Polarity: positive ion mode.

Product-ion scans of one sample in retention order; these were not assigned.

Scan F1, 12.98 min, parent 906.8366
BEGIN PEAKS
129.987 = 11
145.961 = 13
145.997 = 8
158.965 = 29
197.976 = 9
200.953 = 9
209.077 = 10
226.955 = 73
227.958 = 15
228.958 = 9
326.904 = 9
327.145 = 9
336.922 = 8
362.933 = 52
364.945 = 10
401.929 = 11
414.283 = 10
427.952 = 10
428.113 = 10
430.920 = 100
431.926 = 8
434.971 = 9
498.907 = 72
502.591 = 10
526.840 = 12
563.375 = 9
566.893 = 42
567.886 = 10
568.156 = 9
598.873 = 10
632.875 = 10
634.883 = 22
635.902 = 8
681.201 = 14
724.305 = 9
726.803 = 9
END PEAKS

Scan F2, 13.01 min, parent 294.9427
BEGIN PEAKS
158.964 = 100
183.022 = 55
205.010 = 44
275.157 = 29
280.145 = 43
END PEAKS

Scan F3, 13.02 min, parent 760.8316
BEGIN PEAKS
129.985 = 13
150.128 = 20
158.205 = 12
174.949 = 22
200.957 = 38
214.953 = 14
216.923 = 25
218.919 = 36
226.955 = 100
250.120 = 14
258.918 = 12
277.145 = 13
284.915 = 13
286.914 = 23
287.005 = 18
336.927 = 17
352.899 = 20
354.092 = 14
362.934 = 28
373.168 = 14
390.992 = 13
420.893 = 35
421.901 = 32
422.896 = 15
430.921 = 25
434.901 = 14
490.921 = 16
505.307 = 15
532.855 = 13
544.852 = 13
557.049 = 18
570.863 = 12
588.834 = 12
608.856 = 14
692.881 = 17
758.381 = 12
END PEAKS

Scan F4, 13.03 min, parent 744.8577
BEGIN PEAKS
129.998 = 19
135.001 = 15
158.965 = 28
197.982 = 16
200.954 = 68
201.953 = 14
210.977 = 15
216.921 = 16
226.956 = 100
265.964 = 73
268.969 = 14
270.979 = 23
304.985 = 14
336.929 = 83
354.902 = 17
362.927 = 28
378.923 = 16
381.309 = 21
385.240 = 13
397.246 = 13
404.927 = 39
430.091 = 14
430.910 = 17
447.894 = 15
451.030 = 14
470.959 = 14
472.906 = 53
498.890 = 15
504.887 = 16
593.799 = 13
611.411 = 16
638.786 = 13
644.397 = 14
692.813 = 13
709.412 = 18
740.782 = 14
END PEAKS

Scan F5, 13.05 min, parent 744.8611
BEGIN PEAKS
158.966 = 31
200.951 = 45
216.930 = 23
226.955 = 100
227.959 = 15
236.239 = 18
242.918 = 15
265.962 = 18
268.947 = 20
294.941 = 19
333.953 = 15
336.936 = 67
362.933 = 62
404.918 = 32
405.932 = 19
406.951 = 15
430.923 = 28
469.930 = 43
472.907 = 70
474.048 = 18
474.950 = 29
496.861 = 15
539.103 = 17
540.892 = 78
582.914 = 15
605.910 = 27
608.830 = 17
608.896 = 25
628.856 = 19
631.894 = 17
632.935 = 19
634.899 = 16
640.321 = 15
694.931 = 15
742.500 = 21
742.811 = 17
END PEAKS

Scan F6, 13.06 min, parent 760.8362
BEGIN PEAKS
123.979 = 14
135.004 = 28
158.965 = 23
159.973 = 15
216.922 = 18
220.929 = 12
226.953 = 100
242.927 = 14
264.937 = 18
294.938 = 26
336.926 = 14
352.903 = 67
361.100 = 13
362.932 = 21
364.941 = 15
366.913 = 15
404.915 = 28
420.890 = 36
422.880 = 15
424.866 = 13
430.915 = 26
476.881 = 16
488.876 = 14
490.075 = 13
490.921 = 13
544.778 = 15
548.841 = 15
566.895 = 16
570.897 = 13
609.931 = 15
621.635 = 14
638.870 = 13
674.812 = 14
684.832 = 15
692.897 = 14
758.595 = 14
END PEAKS

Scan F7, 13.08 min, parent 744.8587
BEGIN PEAKS
150.133 = 14
158.970 = 13
160.971 = 15
200.954 = 23
226.954 = 42
240.924 = 14
244.922 = 15
265.965 = 11
336.931 = 34
338.970 = 11
352.884 = 14
366.898 = 12
378.896 = 13
381.301 = 21
401.941 = 26
404.920 = 52
419.317 = 14
423.165 = 11
430.923 = 13
431.947 = 15
439.879 = 12
469.915 = 17
472.907 = 100
474.913 = 15
474.941 = 12
501.998 = 13
514.908 = 11
537.888 = 12
540.891 = 62
608.867 = 21
642.801 = 12
703.873 = 14
727.254 = 14
741.416 = 16
741.551 = 12
742.584 = 12
END PEAKS

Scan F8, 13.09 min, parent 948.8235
BEGIN PEAKS
106.955 = 20
135.004 = 20
158.963 = 40
175.954 = 19
193.029 = 17
226.956 = 100
294.940 = 20
337.261 = 14
362.937 = 21
382.308 = 19
401.933 = 17
404.921 = 27
408.957 = 18
469.931 = 15
472.906 = 66
478.856 = 21
537.920 = 15
540.899 = 43
554.708 = 15
573.868 = 17
576.880 = 14
608.881 = 46
640.840 = 17
676.852 = 15
676.897 = 17
677.902 = 19
702.865 = 17
716.810 = 17
719.861 = 19
741.627 = 15
742.907 = 16
745.752 = 15
774.973 = 22
805.846 = 21
900.546 = 15
945.253 = 17
END PEAKS

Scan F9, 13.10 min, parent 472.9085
BEGIN PEAKS
135.006 = 16
138.146 = 7
140.958 = 22
142.961 = 25
158.969 = 30
162.946 = 20
163.041 = 34
165.062 = 8
174.969 = 7
197.081 = 20
197.985 = 16
200.954 = 100
202.955 = 33
208.114 = 14
247.095 = 16
249.922 = 26
262.910 = 17
265.174 = 16
309.913 = 11
312.166 = 14
314.879 = 19
359.230 = 16
398.894 = 25
420.871 = 14
429.295 = 16
438.802 = 14
443.145 = 17
447.209 = 8
450.959 = 12
471.373 = 14
END PEAKS

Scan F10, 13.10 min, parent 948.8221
BEGIN PEAKS
158.968 = 39
161.102 = 17
200.953 = 17
226.953 = 100
242.928 = 19
244.926 = 16
336.931 = 19
362.928 = 30
378.919 = 19
401.938 = 21
404.920 = 36
426.993 = 23
430.923 = 46
446.885 = 22
454.422 = 20
472.910 = 95
472.956 = 19
473.046 = 24
498.904 = 18
514.895 = 16
540.893 = 60
541.893 = 29
542.935 = 21
544.843 = 16
566.892 = 31
606.885 = 25
608.884 = 60
676.871 = 28
719.877 = 29
742.596 = 22
801.558 = 17
811.601 = 17
824.803 = 18
874.748 = 18
906.852 = 22
914.870 = 18
END PEAKS

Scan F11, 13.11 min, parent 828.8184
BEGIN PEAKS
158.969 = 43
184.070 = 11
200.952 = 17
226.953 = 100
227.956 = 32
242.944 = 12
244.926 = 11
281.943 = 12
294.942 = 11
352.903 = 39
362.929 = 33
369.143 = 10
376.949 = 10
404.912 = 9
413.255 = 9
420.888 = 41
430.919 = 22
431.928 = 15
476.873 = 11
488.888 = 20
489.899 = 10
490.863 = 10
498.901 = 13
508.852 = 11
514.875 = 9
540.903 = 15
556.866 = 9
570.892 = 17
608.877 = 16
613.450 = 9
616.796 = 9
638.851 = 9
648.728 = 11
660.838 = 10
676.882 = 16
794.356 = 11
END PEAKS

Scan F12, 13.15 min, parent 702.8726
BEGIN PEAKS
158.967 = 13
226.955 = 100
227.957 = 4
294.943 = 12
362.930 = 29
430.918 = 11
END PEAKS

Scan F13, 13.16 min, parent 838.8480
BEGIN PEAKS
158.967 = 13
226.954 = 94
227.008 = 3
227.960 = 8
294.941 = 24
357.151 = 3
360.839 = 3
362.930 = 74
362.993 = 3
363.934 = 5
364.929 = 3
430.920 = 100
431.925 = 15
432.926 = 4
498.909 = 33
499.918 = 5
566.895 = 21
634.889 = 9
702.864 = 5
702.885 = 3
709.534 = 4
768.597 = 5
769.598 = 4
770.880 = 6
END PEAKS

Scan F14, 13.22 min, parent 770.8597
BEGIN PEAKS
158.966 = 23
184.079 = 7
185.085 = 11
223.186 = 8
226.954 = 100
227.959 = 16
242.927 = 15
294.866 = 8
294.940 = 9
315.134 = 8
318.922 = 8
362.872 = 9
362.931 = 48
363.947 = 9
364.971 = 8
412.883 = 7
413.280 = 8
420.908 = 7
427.919 = 8
428.932 = 7
430.918 = 33
431.931 = 7
448.877 = 7
488.881 = 9
502.859 = 13
538.881 = 8
560.865 = 8
563.525 = 7
580.781 = 8
588.853 = 8
659.703 = 7
672.854 = 7
683.307 = 7
708.802 = 8
709.516 = 10
768.599 = 9
END PEAKS

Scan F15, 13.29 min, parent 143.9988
BEGIN PEAKS
103.957 = 80
106.006 = 35
121.968 = 100
122.017 = 46
131.962 = 65
132.972 = 36
133.149 = 15
134.944 = 56
END PEAKS

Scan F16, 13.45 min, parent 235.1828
BEGIN PEAKS
105.920 = 57
114.922 = 100
122.057 = 60
124.943 = 59
132.909 = 50
132.937 = 62
134.941 = 60
136.948 = 62
146.915 = 57
151.963 = 68
155.923 = 51
156.961 = 57
158.932 = 50
160.913 = 76
163.906 = 60
168.931 = 53
170.923 = 63
170.961 = 52
174.905 = 61
175.908 = 58
178.924 = 72
183.955 = 63
191.941 = 78
195.912 = 80
198.919 = 52
198.938 = 56
201.953 = 82
205.946 = 61
208.965 = 54
211.877 = 57
212.969 = 70
216.951 = 68
218.940 = 52
220.882 = 56
222.939 = 67
223.064 = 55
END PEAKS

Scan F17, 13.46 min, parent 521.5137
BEGIN PEAKS
171.107 = 41
177.110 = 48
359.249 = 43
384.194 = 43
387.149 = 62
402.827 = 50
416.343 = 46
416.833 = 39
418.841 = 34
422.874 = 36
424.484 = 41
432.840 = 33
433.491 = 47
436.159 = 56
439.849 = 39
442.504 = 53
445.317 = 34
447.736 = 41
447.858 = 54
449.308 = 43
450.819 = 33
451.500 = 44
452.507 = 49
454.839 = 35
459.822 = 37
463.302 = 34
467.828 = 36
471.823 = 46
474.828 = 41
477.490 = 41
480.984 = 45
496.825 = 51
498.497 = 100
498.997 = 83
508.875 = 55
519.507 = 37
END PEAKS

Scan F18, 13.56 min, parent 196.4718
BEGIN PEAKS
95.956 = 30
101.948 = 21
111.013 = 22
113.938 = 21
116.931 = 24
125.942 = 29
131.950 = 26
135.027 = 25
138.955 = 100
139.955 = 22
140.962 = 20
145.946 = 21
152.076 = 21
152.956 = 52
153.952 = 19
155.921 = 19
156.924 = 26
156.964 = 42
157.967 = 75
160.924 = 18
161.952 = 22
174.974 = 81
175.859 = 12
175.973 = 9
176.980 = 11
180.950 = 22
182.054 = 28
182.955 = 26
192.946 = 21
192.980 = 27
194.955 = 12
END PEAKS

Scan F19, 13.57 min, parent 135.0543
BEGIN PEAKS
77.007 = 18
91.057 = 29
106.072 = 23
108.082 = 27
116.931 = 46
117.050 = 29
118.068 = 23
120.081 = 86
121.090 = 100
122.096 = 50
124.981 = 68
128.057 = 16
END PEAKS

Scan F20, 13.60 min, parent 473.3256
BEGIN PEAKS
202.066 = 25
267.115 = 17
269.123 = 17
304.853 = 15
306.910 = 16
312.856 = 21
318.858 = 16
321.008 = 20
329.868 = 16
340.173 = 24
341.150 = 29
350.085 = 21
356.805 = 15
359.257 = 24
362.925 = 15
364.812 = 19
367.340 = 15
370.908 = 23
374.889 = 15
377.877 = 23
385.666 = 25
385.979 = 32
389.867 = 17
394.332 = 17
396.200 = 31
397.349 = 18
398.823 = 17
398.858 = 20
413.352 = 22
414.856 = 22
416.916 = 26
427.224 = 15
434.809 = 22
440.305 = 21
449.232 = 16
473.319 = 100
END PEAKS

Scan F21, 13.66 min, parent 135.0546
BEGIN PEAKS
94.065 = 35
97.961 = 35
106.069 = 27
116.933 = 43
117.926 = 16
120.081 = 64
121.090 = 100
122.949 = 25
125.977 = 35
133.096 = 24
END PEAKS

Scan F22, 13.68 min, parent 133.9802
BEGIN PEAKS
88.950 = 17
97.951 = 18
106.066 = 18
106.961 = 6
115.946 = 11
115.969 = 20
116.936 = 16
118.946 = 11
119.076 = 17
120.080 = 16
121.090 = 100
121.122 = 10
124.972 = 19
END PEAKS

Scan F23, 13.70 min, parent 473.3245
BEGIN PEAKS
171.000 = 34
200.068 = 100
202.057 = 24
260.878 = 23
270.126 = 26
279.050 = 23
282.900 = 23
300.898 = 39
314.904 = 28
324.383 = 26
325.362 = 34
328.316 = 28
330.907 = 25
333.831 = 35
341.404 = 31
349.862 = 29
353.389 = 28
359.834 = 24
363.350 = 28
365.846 = 33
366.891 = 30
368.894 = 23
369.391 = 24
370.896 = 24
372.842 = 23
374.908 = 24
379.775 = 38
389.918 = 32
413.348 = 23
414.867 = 28
419.827 = 24
427.944 = 34
432.869 = 25
446.330 = 24
448.776 = 32
450.790 = 30
END PEAKS

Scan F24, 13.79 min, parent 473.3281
BEGIN PEAKS
121.030 = 26
145.106 = 24
199.053 = 28
200.063 = 82
241.898 = 31
258.166 = 26
268.131 = 27
269.129 = 31
270.123 = 23
271.840 = 25
327.815 = 24
337.371 = 23
346.872 = 36
352.831 = 29
359.879 = 32
364.272 = 24
368.822 = 34
372.842 = 25
372.869 = 62
373.403 = 29
374.889 = 32
382.308 = 32
386.350 = 36
387.823 = 34
390.894 = 33
394.826 = 26
406.899 = 33
409.843 = 31
414.854 = 27
417.319 = 26
420.835 = 31
421.848 = 32
429.848 = 34
432.869 = 23
470.734 = 36
473.325 = 100
END PEAKS

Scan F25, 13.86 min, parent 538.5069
BEGIN PEAKS
313.229 = 40
360.888 = 32
378.326 = 37
406.309 = 34
420.865 = 41
424.476 = 36
432.795 = 31
432.853 = 35
433.491 = 57
434.295 = 48
435.266 = 33
437.965 = 38
442.489 = 39
443.006 = 48
444.839 = 42
447.323 = 46
448.831 = 35
450.856 = 41
451.490 = 84
451.521 = 40
451.990 = 37
455.182 = 33
455.509 = 29
461.360 = 33
472.848 = 36
479.488 = 33
480.486 = 39
480.984 = 40
490.431 = 32
498.492 = 90
502.787 = 29
507.508 = 100
510.492 = 37
519.019 = 39
523.433 = 33
527.507 = 37
END PEAKS

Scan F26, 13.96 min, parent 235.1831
BEGIN PEAKS
97.941 = 35
113.966 = 30
116.934 = 39
130.962 = 32
134.940 = 43
136.921 = 36
137.973 = 41
146.917 = 39
147.961 = 42
151.904 = 33
155.923 = 39
164.926 = 38
167.917 = 56
168.926 = 100
180.961 = 35
182.912 = 47
182.935 = 39
183.915 = 33
185.907 = 34
185.933 = 61
187.935 = 49
188.977 = 48
190.933 = 60
191.938 = 35
193.956 = 47
194.950 = 34
197.909 = 42
198.931 = 63
200.934 = 57
203.942 = 48
210.934 = 36
212.926 = 42
213.090 = 40
216.943 = 75
218.933 = 35
222.942 = 43
END PEAKS
